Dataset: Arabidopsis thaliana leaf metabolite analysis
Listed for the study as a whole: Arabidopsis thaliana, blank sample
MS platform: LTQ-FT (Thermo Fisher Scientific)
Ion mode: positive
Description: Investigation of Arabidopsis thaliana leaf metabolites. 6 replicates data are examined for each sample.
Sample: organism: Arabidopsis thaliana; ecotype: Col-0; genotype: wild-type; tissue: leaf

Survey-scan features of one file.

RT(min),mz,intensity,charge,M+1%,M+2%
45.46,1120.727,8.3e3,-,-,-
45.51,840.510,3.0e4,-,-,-
45.51,873.461,1.7e4,-,-,-
45.52,380.032,3.4e4,-,-,-
45.52,311.001,1.3e4,-,-,-
45.52,540.946,1.1e4,-,-,-
45.54,376.042,1.3e4,-,-,-
45.54,609.263,7.9e3,-,-,-
45.57,377.041,1.8e4,-,-,-
45.60,309.004,1.1e4,-,-,-
45.63,811.919,1.1e4,-,-,-
45.69,271.188,1.6e4,-,-,-
45.69,307.996,7.9e3,-,-,-
45.72,376.032,9.1e3,-,-,-
45.75,235.178,2.1e4,-,-,-
45.77,609.290,1.3e4,-,-,-
45.78,489.279,1.2e4,-,-,-
45.79,1254.534,1.4e4,-,-,-
45.84,309.004,1.2e4,-,-,-
45.84,376.041,1.2e4,-,-,-
45.89,963.594,1.7e4,-,-,-
45.90,311.995,2.7e4,-,-,-
45.92,833.466,2.2e4,-,-,-
45.92,891.506,1.1e4,-,-,-
45.93,1120.729,8.8e3,-,-,-
45.98,877.493,1.8e4,-,-,-
45.98,378.039,1.2e4,-,-,-
46.01,875.512,1.3e4,-,-,-
46.04,956.654,9.8e3,-,-,-
46.05,311.995,3.0e4,-,-,-
46.05,1253.530,2.1e4,-,-,-
46.08,811.922,8.2e3,-,-,-
46.10,631.421,1.6e4,-,-,-
46.11,311.996,2.2e4,-,-,-
46.14,607.265,1.6e4,-,-,-
46.16,309.004,1.6e4,-,-,-
46.17,236.184,3.5e4,-,-,-
46.19,900.531,1.6e4,-,-,-
46.20,379.038,1.2e4,-,-,-
46.22,616.501,2.0e4,-,-,-
